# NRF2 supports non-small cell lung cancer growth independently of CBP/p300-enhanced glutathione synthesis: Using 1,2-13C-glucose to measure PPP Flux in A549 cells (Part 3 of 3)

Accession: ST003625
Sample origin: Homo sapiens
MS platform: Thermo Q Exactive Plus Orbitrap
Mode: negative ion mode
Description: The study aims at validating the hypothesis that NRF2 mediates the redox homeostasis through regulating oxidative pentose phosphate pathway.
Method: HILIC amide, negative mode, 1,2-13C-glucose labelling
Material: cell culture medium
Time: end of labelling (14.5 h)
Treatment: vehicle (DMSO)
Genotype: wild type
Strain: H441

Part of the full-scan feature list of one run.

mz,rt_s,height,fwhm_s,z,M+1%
62.243,234,9.6e4,30,-,-
355.065,234,9.5e4,12,-,-
269.212,234,8.8e4,6,-,-
94.029,234,8.2e4,3,-,-
122.023,234,7.7e4,3,-,-
173.081,234,7.7e4,10,-,-
249.970,234,2.6e5,30,-,-
273.883,234,2.0e5,14,-,-
121.040,234,1.6e5,3,-,-
170.042,234,1.5e5,3,-,-
248.956,234,8.7e4,3,-,-
167.877,234,4.0e5,28,-,-
116.933,234,2.3e5,2,-,-
311.039,234,2.1e5,15,-,-
248.963,234,2.0e5,7,-,-
208.032,234,1.9e5,4,-,-
119.946,234,1.1e5,15,-,-
105.018,234,1.0e5,4,-,-
281.248,234,1.0e5,4,-,-
89.940,234,7.9e4,1,-,-
117.927,235,1.1e6,4,-,-
121.028,235,7.9e5,20,-,-
223.038,235,7.8e5,7,-,-
129.055,235,4.3e5,127,-,-
140.985,235,2.3e5,11,-,-
141.070,235,2.0e5,4,-,-
141.010,235,1.9e5,3,-,-
196.902,235,1.8e5,15,-,-
249.100,235,1.7e5,4,-,-
219.007,235,1.7e5,28,-,-
173.003,235,1.5e5,13,-,-
171.873,235,1.4e5,21,-,-
342.062,235,1.2e5,6,-,-
295.920,235,7.9e4,13,-,-
447.084,235,1.2e6,8,1,25
161.045,235,3.1e5,5,-,-
62.003,235,2.2e5,5,-,-
217.011,235,1.6e5,3,-,-
213.149,235,1.1e5,17,-,-
402.085,235,8.4e4,5,-,-
116.968,235,8.3e4,5,-,-
137.025,235,7.4e4,11,-,-
130.050,235,1.0e5,11,-,-
141.023,235,9.5e4,18,-,-
248.990,235,8.5e4,4,-,-
314.930,235,2.5e5,15,-,-
257.015,235,1.5e5,21,-,-
202.025,235,1.4e5,20,-,-
159.029,235,1.3e5,7,-,-
115.920,235,1.3e5,27,-,-
116.971,235,9.5e4,4,-,-
209.934,235,8.5e4,6,-,-
130.930,235,7.8e4,5,-,-
118.926,236,2.7e5,2,-,-
223.539,236,2.1e5,5,-,-
218.999,236,1.3e5,24,-,-
169.086,236,9.4e4,5,-,-
178.983,236,8.0e4,7,-,-
174.040,236,7.5e4,3,-,-
141.010,236,1.9e5,13,-,-
138.970,236,4.2e5,3,-,-
418.057,236,1.2e5,7,-,-
201.043,236,1.2e5,6,-,-
137.985,236,8.8e4,9,-,-
288.909,236,8.2e4,10,-,-
116.971,237,1.1e5,3,-,-
373.083,237,8.1e4,6,-,-
404.105,237,7.1e5,2,1,16
341.109,237,4.1e5,2,-,-
401.130,237,3.4e5,2,1,17
248.847,237,1.7e5,14,-,-
377.086,237,1.4e5,2,-,-
140.962,237,1.8e5,9,-,-
203.022,237,1.6e5,28,-,-
381.882,237,1.4e5,2,-,-
366.548,237,1.1e5,5,-,-
449.063,237,1.0e5,6,-,-
112.014,237,8.5e4,20,-,-
295.085,237,7.6e4,6,-,-
127.000,238,1.2e6,3,-,-
310.902,238,1.1e5,14,-,-
190.883,238,8.4e4,11,-,-
147.029,238,1.2e5,5,-,-
122.024,238,8.3e4,6,-,-
339.904,239,1.6e5,27,-,-
387.026,239,1.4e5,8,-,-
145.086,239,8.2e4,14,-,-
210.931,239,2.6e5,15,-,-
365.055,239,2.0e5,4,-,-
249.103,239,1.5e5,2,-,-
96.975,239,6.7e5,16,-,-
141.070,239,1.7e5,5,-,-
159.938,239,1.7e5,15,-,-
198.990,239,1.0e5,20,-,-
325.311,239,8.3e4,14,-,-
160.024,239,8.1e4,4,-,-
327.063,239,9.0e5,7,1,19
116.933,239,2.8e5,4,-,-
420.092,239,2.1e5,10,1,15
333.562,239,1.3e5,8,2,57
237.950,239,1.2e5,7,-,-
383.881,239,1.2e5,17,-,-
234.976,239,1.0e5,10,-,-
274.880,239,8.6e4,11,-,-
176.949,239,7.6e4,9,-,-
118.926,240,2.9e5,2,-,-
381.009,240,2.5e5,14,-,-
425.070,240,1.1e5,6,-,-
115.039,240,6.1e5,83,-,-
463.013,240,1.4e5,14,-,-
365.389,240,1.2e5,6,-,-
116.886,240,8.2e4,11,-,-
125.899,240,2.4e5,5,-,-
456.995,240,1.6e5,7,-,-
315.928,240,1.0e5,12,-,-
148.906,240,9.1e4,10,-,-
233.924,240,8.2e4,19,-,-
100.003,240,1.4e5,29,-,-
156.997,241,5.9e5,27,-,-
98.971,241,4.0e5,10,-,-
249.097,241,1.4e5,3,-,-
300.009,241,9.7e4,4,-,-
125.899,241,2.8e5,1,-,-
350.861,242,1.0e5,14,-,-
121.040,242,1.5e5,15,-,-
417.575,242,1.4e5,5,-,-
209.040,242,8.9e4,13,-,-
428.064,242,7.5e4,5,-,-
96.968,242,1.5e5,28,-,-
74.023,242,1.2e5,6,-,-
371.570,242,8.7e4,5,-,-
102.055,242,7.7e4,18,-,-
154.946,243,7.1e5,22,-,-
195.905,243,6.5e5,15,-,-
342.567,243,4.7e5,6,-,-
118.926,243,3.3e5,3,-,-
169.874,243,9.9e4,19,-,-
148.969,243,8.6e4,16,-,-
216.900,243,7.8e4,16,-,-
127.000,243,1.1e6,1,-,-
114.933,243,5.0e5,15,-,-
125.899,243,2.9e5,1,-,-
146.045,243,1.8e5,3,-,-
137.035,243,1.4e5,20,-,-
391.909,243,1.1e5,7,-,-
116.971,243,7.4e4,4,-,-
95.951,243,2.8e5,15,-,-
232.924,244,4.8e5,22,-,-
286.912,244,1.5e5,10,-,-
125.899,244,2.1e5,2,-,-
174.992,244,1.8e5,28,-,-
249.102,244,1.4e5,5,-,-
217.107,244,7.6e4,9,-,-
208.934,244,6.8e5,15,-,-
174.954,244,4.0e5,21,-,-
141.071,244,1.6e5,3,-,-
355.978,244,1.3e5,12,-,-
95.979,244,8.2e4,16,-,-
343.069,245,2.0e5,6,2,48
284.920,245,7.5e4,6,-,-
112.954,245,2.5e5,14,-,-
140.962,245,1.7e5,2,-,-
151.062,245,1.3e5,12,-,-
313.931,246,5.8e5,15,-,-
174.961,246,9.4e4,12,-,-
116.971,246,8.6e4,2,-,-
137.026,246,7.4e4,17,-,-
118.926,246,2.6e5,2,-,-
125.899,246,1.9e5,1,-,-
191.921,246,7.6e4,9,-,-
63.991,246,1.7e5,15,-,-
141.070,246,1.5e5,2,-,-
216.992,246,7.8e4,6,-,-
192.911,246,2.4e5,15,-,-
248.986,246,1.9e5,4,-,-
217.011,246,1.7e5,4,-,-
403.080,246,9.0e4,4,-,-
277.713,246,8.4e4,8,-,-
232.979,247,9.3e5,21,-,-
157.050,247,1.4e5,20,-,-
423.589,247,1.4e5,4,2,69
85.998,247,1.2e5,14,-,-
173.957,247,5.2e5,21,-,-
140.962,247,1.7e5,2,-,-
248.963,247,1.7e5,14,-,-
141.011,247,1.2e5,3,-,-
396.983,247,1.0e5,8,-,-
249.096,247,8.6e4,3,-,-
227.065,247,7.4e4,5,-,-
143.990,247,2.3e5,7,-,-
402.578,247,1.2e5,5,-,-
416.089,247,7.5e4,7,-,-
145.061,247,8.7e5,2,1,8
127.050,247,1.3e5,3,-,-
169.072,247,7.8e4,8,-,-
140.985,248,2.2e5,11,-,-
320.997,248,8.8e4,3,-,-
118.050,248,1.3e5,7,-,-
233.978,248,1.1e5,10,-,-
125.899,248,2.2e5,3,-,-
195.050,248,1.2e5,4,-,-
99.006,249,1.4e5,1,-,-
139.975,249,8.8e4,3,-,-
162.939,249,7.1e5,3,-,-
142.974,249,5.1e5,3,-,-
116.933,249,3.6e5,8,-,-
238.994,249,1.4e5,4,-,-
222.366,249,1.0e5,3,-,-
164.937,249,7.7e4,4,-,-
314.980,249,3.8e5,4,1,10
375.027,249,1.8e5,3,2,45
237.030,250,2.9e5,7,3,45
141.070,250,1.5e5,6,-,-
111.019,250,1.3e5,30,-,-
155.946,250,9.3e4,21,-,-
356.551,250,7.2e5,12,1,6
125.899,250,2.2e5,1,-,-
72.992,250,1.8e5,28,-,-
367.040,250,1.7e5,6,-,-
140.960,250,1.1e5,2,-,-
248.843,250,9.2e4,3,-,-
101.980,251,8.3e4,6,-,-
60.019,251,2.1e5,1,-,-
125.899,251,2.2e5,3,-,-
327.858,252,7.9e4,2,-,-
211.170,252,7.9e4,13,-,-
217.106,252,7.5e4,9,-,-
242.052,252,2.6e5,2,-,-
60.019,252,2.6e5,2,-,-
248.986,252,1.6e5,3,-,-
217.011,252,1.5e5,3,-,-
217.029,252,1.3e5,2,-,-
132.867,252,1.2e5,11,-,-
410.050,252,1.1e5,3,-,-
354.086,252,7.7e4,5,-,-
132.029,252,7.6e4,5,-,-
215.032,252,4.6e5,2,-,-
127.896,252,1.3e5,20,-,-
293.176,252,1.1e5,9,-,-
104.034,252,9.3e4,4,-,-
278.981,252,8.8e4,1,-,-
222.062,252,7.4e4,2,-,-
330.032,253,3.1e5,4,-,-
115.002,253,2.5e5,28,-,-
60.001,253,1.6e5,3,-,-
141.010,253,1.6e5,11,-,-
131.045,253,1.6e5,8,-,-
355.978,253,1.5e5,3,-,-
94.979,253,9.0e5,28,-,-
123.901,253,6.9e5,28,-,-
313.931,253,6.1e5,4,-,-
278.001,253,5.2e5,4,-,-
314.930,253,2.2e5,5,-,-
75.007,253,2.1e5,28,-,-
130.991,253,1.7e5,3,-,-
154.994,253,9.2e4,3,-,-
303.013,253,7.9e4,1,-,-
224.877,253,7.8e4,7,-,-
125.899,253,2.9e5,3,-,-
310.902,253,1.3e5,4,-,-
292.891,253,8.4e4,4,-,-
250.942,253,7.9e4,9,-,-
163.519,253,8.0e5,5,2,17
247.990,253,2.0e5,4,-,-
418.583,253,8.8e4,7,-,-
315.928,253,8.8e4,4,-,-
122.032,253,8.2e4,12,-,-
162.893,254,5.1e5,5,-,-
141.523,254,2.9e5,5,-,-
417.575,254,1.1e5,2,-,-
209.934,254,9.8e4,7,-,-
122.023,254,7.7e4,3,-,-
264.908,254,7.5e4,3,-,-
240.871,254,1.2e6,4,-,-
237.871,254,7.9e5,4,-,-
234.872,254,7.6e5,4,-,-
240.067,254,5.2e5,4,1,16
95.951,254,5.0e5,5,-,-
236.870,254,5.0e5,5,-,-
242.873,254,5.0e5,3,-,-
159.893,254,4.4e5,4,-,-
156.894,254,3.6e5,5,-,-
171.029,254,2.1e5,2,-,-
276.931,254,2.0e5,3,-,-
143.915,254,2.0e5,3,-,-
119.528,254,1.3e5,3,-,-
97.958,254,1.3e5,2,-,-
127.039,254,1.2e5,3,-,-
203.056,254,9.5e4,3,-,-
271.046,254,9.4e4,2,-,-
411.077,254,9.4e4,4,-,-
199.097,254,9.3e4,5,-,-
315.849,254,9.2e4,2,-,-
410.574,254,9.0e4,5,-,-
311.296,254,9.0e4,13,-,-
187.024,254,8.6e4,3,-,-
238.870,254,8.3e5,4,-,-
427.972,254,6.6e5,1,-,-
134.894,254,6.6e5,2,-,-
98.955,254,6.5e5,2,-,-
239.871,254,5.6e5,4,-,-
196.902,254,5.4e5,2,-,-
213.482,254,4.6e5,2,2,29
254.949,254,4.3e5,2,-,-
160.892,254,4.2e5,5,-,-
161.893,254,2.5e5,5,-,-
340.796,254,2.5e5,1,-,-
406.024,254,2.5e5,1,-,-
273.891,254,2.5e5,1,-,-
136.891,254,2.3e5,2,-,-
338.795,254,2.2e5,1,-,-
237.952,254,2.1e5,2,-,-
216.909,254,2.0e5,2,-,-
433.068,254,1.8e5,2,-,-
317.030,254,1.8e5,2,-,-
99.924,254,1.7e5,6,-,-
82.012,254,1.7e5,2,-,-
137.939,254,1.7e5,4,-,-
173.003,254,1.7e5,5,-,-
129.018,254,1.7e5,3,-,-
502.012,254,1.5e5,1,-,-
325.184,254,1.5e5,3,-,-
342.798,254,1.5e5,1,-,-
339.796,254,1.4e5,1,-,-
124.990,254,1.4e5,2,-,-
284.920,254,1.3e5,4,-,-
336.796,254,1.3e5,1,-,-
344.049,254,1.3e5,4,-,-
336.859,254,1.2e5,2,-,-
324.914,254,1.2e5,2,-,-
246.936,254,1.1e5,5,-,-
260.873,254,1.1e5,2,-,-
223.024,254,1.1e5,1,-,-
191.487,254,1.0e5,1,-,-
270.889,254,9.4e4,5,-,-
266.046,254,9.3e4,4,-,-
448.087,254,9.1e4,3,-,-
251.020,254,9.0e4,1,-,-
373.083,254,8.4e4,4,-,-
270.926,254,7.7e4,2,-,-
155.063,254,7.6e4,8,-,-
126.055,254,7.4e4,18,-,-
311.020,255,1.1e6,2,1,21
343.059,255,1.1e6,5,2,42
158.938,255,1.0e6,28,-,-
175.024,255,9.6e5,1,-,-
419.089,255,9.3e5,3,1,28
192.911,255,7.9e5,2,-,-
118.926,255,4.1e5,6,-,-
112.954,255,4.1e5,7,-,-
370.730,255,3.1e5,6,3,77
178.962,255,3.0e5,3,-,-
158.892,255,2.6e5,5,-,-
556.599,255,1.7e5,3,2,88
157.013,255,1.7e5,1,-,-
311.169,255,1.7e5,3,-,-
216.853,255,1.6e5,1,-,-
337.796,255,1.5e5,1,-,-
98.963,255,1.5e5,2,-,-
334.054,255,1.4e5,3,2,49
321.064,255,1.3e5,2,-,-
228.370,255,1.3e5,2,-,-
267.030,255,1.2e5,5,-,-
316.848,255,1.1e5,2,-,-
329.030,255,1.0e5,3,-,-
135.894,255,9.0e4,2,-,-
210.900,255,7.9e4,6,-,-
248.939,255,7.8e4,7,-,-
745.131,255,7.6e4,1,-,-
372.062,255,1.0e6,3,2,42
424.081,255,1.0e6,5,2,46
121.028,255,8.0e5,7,-,-
114.933,255,7.1e5,6,-,-
135.944,255,3.7e5,9,-,-
273.883,255,3.7e5,4,-,-
337.906,255,3.3e5,28,-,-
200.944,255,1.9e5,3,-,-
353.041,255,1.6e5,5,-,-
274.880,255,1.6e5,4,-,-
318.848,255,1.5e5,3,-,-
161.913,255,1.2e5,2,-,-
130.956,255,1.1e5,5,-,-
371.399,255,1.1e5,3,-,-
137.026,255,8.4e4,4,-,-
297.153,255,8.3e4,4,-,-
208.934,255,9.7e5,6,-,-
210.931,255,3.4e5,6,-,-
350.861,255,2.5e5,3,1,28
121.040,255,1.4e5,6,-,-
290.894,255,8.3e4,4,-,-
125.899,255,2.3e5,2,-,-
286.912,255,1.6e5,4,-,-
220.971,255,1.2e5,3,-,-
313.931,256,8.3e5,4,-,-
330.032,256,3.7e5,4,-,-
61.971,256,1.7e5,2,-,-
367.040,256,1.5e5,3,-,-
250.981,256,1.1e5,9,-,-
228.705,256,9.7e4,3,-,-
383.053,256,8.5e4,4,-,-
